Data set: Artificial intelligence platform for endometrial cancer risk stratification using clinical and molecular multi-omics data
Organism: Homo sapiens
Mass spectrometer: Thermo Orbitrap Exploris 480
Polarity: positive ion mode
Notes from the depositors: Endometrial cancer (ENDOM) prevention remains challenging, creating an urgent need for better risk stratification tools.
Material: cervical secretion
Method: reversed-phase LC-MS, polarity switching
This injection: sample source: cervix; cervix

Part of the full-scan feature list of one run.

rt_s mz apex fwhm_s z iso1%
542 550.387 2.6e6 4 - -
542 455.313 2.3e6 3 - -
543 807.523 2.1e6 7 - -
543 314.305 1.9e6 3 - -
544 587.391 1.9e6 3 - -
544 824.549 1.2e6 3 - -
544 83.060 1.1e6 5 - -
544 792.590 4.2e6 29 1 55
544 920.687 1.9e6 4 - -
544 762.582 1.1e6 7 - -
544 277.285 9.2e5 4 - -
545 721.506 3.9e6 9 1 43
545 341.305 3.6e6 3 - -
545 763.496 2.6e6 6 1 45
545 724.527 1.5e6 11 - -
545 145.133 1.3e6 164 - -
545 250.257 1.0e6 6 - -
545 578.747 1.0e6 3 - -
546 163.148 3.7e6 3 - -
546 95.086 3.5e6 4 - -
546 149.132 3.2e6 3 - -
546 114.091 2.6e6 3 - -
546 142.123 2.5e6 3 - -
546 109.101 2.3e6 4 - -
546 548.727 2.2e6 5 - -
546 548.298 1.6e6 4 - -
546 685.434 1.5e6 4 - -
546 464.313 1.4e6 3 - -
546 736.498 1.4e6 7 - -
546 83.086 1.4e6 6 - -
546 765.576 1.2e6 11 - -
546 304.284 1.2e6 9 - -
546 170.154 3.5e6 4 - -
546 543.365 3.0e6 4 - -
546 156.138 2.9e6 4 - -
546 598.488 2.9e6 5 1 45
546 876.661 2.4e6 3 1 54
546 70.570 2.3e6 3 - -
546 304.261 2.3e6 3 - -
546 607.391 2.3e6 5 - -
546 191.179 2.2e6 4 - -
546 100.076 2.2e6 3 - -
546 411.287 2.1e6 3 - -
546 128.107 2.0e6 4 - -
546 240.269 2.0e6 3 - -
546 167.143 1.8e6 3 - -
546 91.054 1.6e6 4 - -
546 97.065 1.5e6 3 - -
546 545.435 1.4e6 5 - -
546 97.101 1.3e6 3 - -
546 741.451 1.1e6 7 - -
546 764.534 7.8e5 5 - -
547 797.588 1.9e6 10 - -
548 832.635 3.0e6 3 - -
548 719.470 2.9e6 6 1 61
548 764.574 2.6e6 11 - -
548 193.159 2.2e6 3 - -
548 742.605 2.1e6 6 - -
548 703.475 9.7e5 6 - -
548 675.443 3.9e6 5 1 40
548 211.169 1.9e6 3 - -
548 519.377 1.8e6 3 - -
548 375.171 1.7e6 5 - -
548 610.183 1.6e6 9 1 42
548 431.234 1.6e6 5 - -
548 119.129 7.0e5 3 - -
549 270.279 4.0e6 5 - -
549 554.462 3.6e6 4 1 33
549 721.528 3.5e6 3 - -
549 749.561 3.4e6 4 1 72
549 618.428 2.6e6 5 - -
549 603.403 2.1e6 3 - -
549 574.402 1.5e6 5 - -
549 260.238 1.4e6 4 - -
549 662.466 1.2e6 3 - -
549 697.426 8.1e5 3 - -
550 588.418 2.1e6 3 - -
550 763.575 6.8e5 3 - -
550 796.585 2.6e6 17 - -
550 676.476 1.0e6 6 - -
550 132.131 8.7e5 6 - -
550 87.399 4.6e5 6 - -
551 631.418 3.1e6 7 1 35
551 587.391 3.0e6 5 1 35
551 510.436 2.4e6 3 - -
551 499.339 1.5e6 6 - -
551 689.471 1.1e6 7 - -
551 345.265 6.6e5 3 - -
551 660.452 6.3e5 6 - -
551 814.629 5.7e5 4 - -
552 807.571 1.7e6 36 - -
552 645.444 1.1e6 5 - -
552 856.582 7.8e5 9 - -
552 87.288 1.5e6 17 - -
552 508.376 1.3e6 4 - -
552 92.734 1.2e6 16 - -
552 818.606 1.1e6 15 - -
552 75.722 8.1e5 3 - -
553 244.191 2.7e6 3 - -
553 175.148 1.7e6 5 - -
553 673.480 1.1e6 4 - -
553 200.164 8.5e5 14 - -
553 226.180 8.1e5 3 - -
553 672.980 7.9e5 3 - -
553 92.845 6.5e5 13 - -
554 543.365 2.2e6 5 - -
554 659.449 2.1e6 7 - -
554 601.419 1.0e6 3 - -
554 661.959 1.0e6 3 - -
554 466.410 9.9e5 3 - -
555 284.295 3.6e6 3 - -
555 87.177 3.1e6 22 - -
555 817.625 1.0e6 19 - -
555 580.886 8.5e5 4 - -
555 599.502 7.9e5 17 - -
555 892.654 5.5e5 5 - -
555 634.539 4.0e5 4 - -
556 510.391 3.6e6 5 1 33
556 270.279 3.2e6 3 - -
556 628.955 1.3e6 3 - -
556 558.872 1.3e6 4 2 44
556 796.525 9.8e5 14 - -
556 615.423 2.8e6 5 1 36
556 606.941 1.4e6 3 2 41
556 746.605 1.3e6 36 - -
556 334.310 1.2e6 5 - -
556 132.144 1.1e6 26 - -
556 536.407 7.4e5 3 - -
556 875.683 6.7e5 3 - -
556 496.339 5.8e5 11 - -
557 492.345 1.7e6 3 - -
557 294.243 6.5e5 6 - -
558 747.500 1.1e6 5 - -
558 355.070 8.6e5 3 - -
558 612.504 2.7e6 3 1 60
558 1168.848 1.7e6 3 1 64
558 536.859 1.1e6 6 2 55
558 584.928 1.0e6 3 - -
558 747.608 7.1e5 15 - -
558 351.323 6.3e5 5 - -
558 716.549 5.1e5 4 - -
558 764.528 5.1e5 3 - -
559 118.116 8.9e5 9 - -
559 296.295 8.6e5 3 - -
559 790.622 6.4e5 18 - -
560 1124.823 2.9e6 3 1 60
560 672.524 9.5e5 5 - -
560 559.450 8.8e5 4 - -
560 573.466 8.3e5 4 - -
560 571.396 3.8e6 6 1 39
560 339.289 3.6e6 4 1 30
560 568.478 3.1e6 3 1 36
560 546.280 1.3e6 3 - -
560 506.287 1.1e6 3 - -
560 562.422 1.1e6 3 - -
560 629.450 1.1e6 5 - -
560 514.846 1.1e6 7 - -
560 518.360 9.2e5 3 - -
560 543.454 9.2e5 5 - -
560 702.530 5.7e5 7 - -
561 1080.797 3.9e6 4 1 60
561 628.499 1.1e6 3 - -
561 984.658 8.1e5 4 - -
561 688.514 7.0e5 5 - -
562 730.594 2.3e6 13 - -
562 492.833 1.1e6 8 - -
562 967.631 1.1e6 5 1 43
562 470.820 8.8e5 6 - -
562 814.661 8.2e5 3 - -
562 720.502 6.8e5 3 - -
562 277.285 6.3e5 5 - -
562 527.402 4.0e6 3 2 77
562 1036.771 3.7e6 3 1 67
563 524.451 1.6e6 3 - -
563 496.420 8.7e5 4 - -
563 475.297 2.1e6 3 1 33
563 723.543 1.5e6 3 - -
563 592.411 1.4e6 3 - -
563 328.321 1.3e6 3 - -
563 576.417 1.2e6 3 - -
563 940.631 1.1e6 5 1 67
563 709.527 9.3e5 3 - -
563 452.394 8.2e5 4 - -
563 496.876 7.0e5 3 - -
563 78.175 6.1e5 9 - -
563 118.086 5.3e5 6 - -
564 505.389 2.7e6 3 2 42
564 923.605 1.5e6 5 1 49
564 585.423 1.3e6 5 - -
564 391.341 1.1e6 4 - -
564 423.380 1.0e6 5 - -
564 533.350 7.7e5 3 - -
564 737.558 7.6e5 4 - -
564 347.315 7.1e5 4 - -
564 311.305 7.0e5 7 - -
565 527.370 4.1e6 6 1 30
565 425.304 3.0e6 4 1 35
565 659.449 2.8e6 4 - -
565 401.283 1.7e6 3 - -
565 526.427 1.4e6 4 - -
565 268.300 1.2e6 3 - -
565 493.420 5.4e5 3 - -
565 143.154 4.4e5 6 - -
565 879.579 2.9e6 5 1 44
565 73.076 2.2e6 136 - -
565 896.606 1.7e6 5 - -
565 480.426 8.7e5 3 - -
565 512.411 8.6e5 5 - -
565 644.487 6.7e5 3 - -
565 752.557 3.7e5 5 - -
566 616.176 3.6e6 30 1 45
566 409.310 1.3e6 7 - -
566 138.089 7.8e5 20 - -
566 113.107 7.2e5 30 - -
566 90.067 5.6e5 9 - -
566 731.596 5.5e5 11 - -
566 814.630 5.1e5 9 - -
567 102.124 3.9e6 7 - -
567 852.580 1.9e6 5 1 67
567 463.375 1.3e6 3 - -
567 301.211 1.2e6 3 - -
567 132.145 1.0e6 21 - -
567 908.642 1.0e6 4 - -
567 857.536 7.1e5 3 - -
567 893.605 6.5e5 5 - -
567 228.269 6.2e5 59 - -
567 167.034 2.1e6 3 - -
567 567.581 1.6e6 3 - -
567 279.159 1.4e6 3 - -
567 71.086 1.1e6 3 - -
567 209.081 8.4e5 3 - -
567 372.347 8.2e5 3 - -
567 673.475 7.4e5 3 - -
567 774.592 5.4e5 5 - -
567 133.145 4.5e5 4 - -
568 325.321 3.8e6 3 1 19
568 615.424 3.8e6 4 1 33
568 483.343 3.2e6 5 1 32
568 344.352 1.7e6 3 - -
568 813.509 7.8e5 5 - -
568 849.579 7.7e5 5 - -
568 843.640 6.0e5 9 - -
569 808.550 2.1e6 3 - -
569 293.284 1.2e6 3 - -
569 541.397 1.1e6 5 - -
569 614.479 9.6e5 5 - -
569 769.482 7.6e5 7 - -
569 600.461 7.6e5 5 - -
569 764.528 2.4e6 5 1 41
569 88.290 1.4e6 7 - -
569 296.295 1.2e6 7 - -
569 864.616 9.8e5 7 - -
569 546.488 6.7e5 7 - -
569 349.357 5.5e5 4 - -
570 88.401 6.5e5 13 - -
570 145.097 5.7e5 46 - -
570 116.112 5.0e5 9 - -
570 748.574 3.4e5 4 - -
571 805.554 1.0e6 5 - -
571 731.506 1.0e6 3 - -
571 371.315 8.8e5 3 - -
571 795.657 4.4e5 4 - -
571 135.084 4.0e6 181 - -
571 746.567 2.5e6 11 - -
571 319.299 2.0e6 3 - -
571 720.501 1.5e6 7 - -
571 370.331 1.1e6 3 - -
571 797.616 1.0e6 11 - -
571 796.527 5.3e5 8 - -
572 820.622 2.5e6 24 1 57
572 761.528 1.4e6 5 1 50
572 401.283 1.4e6 3 - -
572 725.456 9.0e5 5 - -
572 85.399 8.7e5 3 - -
572 556.436 8.1e5 7 - -
572 324.326 5.1e5 6 - -
572 497.371 4.5e5 3 - -
572 187.144 4.4e5 7 - -
572 102.093 3.6e5 6 - -
573 256.264 3.1e6 3 1 20
573 103.087 9.9e5 40 - -
573 676.475 8.6e5 5 - -
573 776.566 7.7e5 8 - -
573 777.571 7.6e5 5 - -
573 355.070 5.4e5 3 - -
573 804.595 5.3e5 6 - -
573 72.082 3.5e5 3 - -
573 473.318 3.7e6 3 - -
573 687.479 1.5e6 3 - -
573 439.318 1.4e6 5 - -
573 702.213 1.2e6 3 - -
573 790.576 1.1e6 9 - -
573 704.211 8.4e5 3 - -
573 681.431 7.9e5 5 - -
573 550.876 3.8e5 5 - -
573 826.645 3.7e5 4 - -
574 717.502 1.5e6 6 1 48
574 132.131 1.1e6 24 - -
574 531.371 1.1e6 3 - -
574 747.570 1.1e6 11 - -
574 574.438 9.6e5 3 - -
574 884.667 7.2e5 3 - -
574 637.405 5.5e5 4 - -
574 577.481 3.9e5 8 - -
575 76.039 2.8e6 58 - -
575 75.063 2.4e6 89 - -
575 673.476 2.0e6 5 1 36
575 85.399 1.3e6 6 - -
575 733.544 1.0e6 3 - -
575 780.591 8.4e5 16 - -
575 395.292 7.3e5 3 - -
575 85.511 6.6e5 7 - -
575 120.127 5.6e5 44 - -
575 527.371 2.3e6 7 1 29
575 585.423 9.7e5 7 - -
575 658.506 8.0e5 13 - -
575 700.527 5.2e5 7 - -
575 136.087 3.6e5 7 - -
576 689.516 7.9e5 3 - -
576 747.609 4.5e5 11 - -
577 571.397 4.0e6 4 1 28
577 102.123 2.5e6 13 - -
577 102.124 2.3e6 3 - -
577 643.454 1.9e6 4 - -
577 103.095 1.4e6 96 - -
577 798.598 1.0e6 7 - -
577 688.514 8.7e5 3 - -
577 672.519 3.8e5 5 - -
577 629.450 2.1e6 3 - -
577 326.341 1.2e6 3 - -
577 702.530 6.5e5 13 - -
577 601.518 6.3e5 5 - -
577 528.862 5.2e5 4 - -
577 85.843 3.5e5 4 - -
578 483.344 1.4e6 4 - -
578 541.397 5.9e5 3 - -
579 499.333 3.6e6 3 1 31
579 520.376 1.6e6 3 - -
579 600.455 1.6e6 3 1 53
579 557.387 1.2e6 3 - -
579 627.535 7.8e5 6 - -
579 769.554 7.4e5 9 - -
579 645.491 7.4e5 3 - -
579 575.503 6.9e5 12 - -
579 644.488 5.0e5 9 - -
579 88.116 4.6e5 7 - -
579 576.505 4.5e5 5 - -
579 82.509 4.0e5 6 - -
579 494.360 1.5e6 3 - -
579 570.456 7.9e5 52 - -
579 324.326 5.7e5 4 - -
579 116.112 5.7e5 9 - -
579 92.958 3.7e5 4 - -
580 88.076 3.1e6 94 - -
580 951.639 1.0e6 5 - -
580 536.612 6.2e5 5 - -
580 138.089 5.2e5 8 - -
581 599.428 2.2e6 5 1 25
581 288.269 2.2e6 3 - -
581 731.506 1.0e6 3 - -
581 546.391 9.7e5 3 - -
581 927.715 8.4e5 8 1 47
581 698.543 8.1e5 3 - -
581 716.550 5.5e5 12 - -
581 104.992 4.8e5 18 - -
581 772.548 3.6e5 3 - -
581 583.324 1.6e6 5 1 37
581 487.334 8.5e5 3 - -
581 513.349 7.3e5 3 - -
581 103.134 5.9e5 9 - -
582 341.305 1.5e6 5 - -
582 358.277 6.7e5 10 - -
582 924.636 5.7e5 5 - -
582 968.664 5.3e5 3 - -
583 90.179 2.4e6 10 - -
583 868.654 1.9e6 9 1 50
583 564.438 7.6e5 5 - -
583 90.290 6.6e5 9 - -
583 552.483 3.7e6 3 1 40
583 848.556 1.3e6 7 1 56
583 907.610 1.1e6 5 - -
583 491.443 1.0e6 3 - -
583 819.606 5.7e5 12 - -
584 310.310 1.4e6 3 - -
584 131.118 1.3e6 114 - -
584 557.438 7.0e5 3 - -
584 102.136 4.4e5 11 - -
584 72.082 4.0e5 5 - -
584 118.112 3.7e5 5 - -
585 429.314 2.0e6 3 - -
585 555.401 1.6e6 5 - -
585 526.313 1.3e6 4 - -
585 863.584 1.2e6 7 - -
585 880.611 7.1e5 6 - -
585 613.455 6.1e5 3 - -
585 941.730 3.7e5 5 - -
585 832.582 1.8e6 12 - -
586 89.116 4.0e6 10 - -
586 819.558 1.5e6 5 - -
586 818.604 1.1e6 9 - -
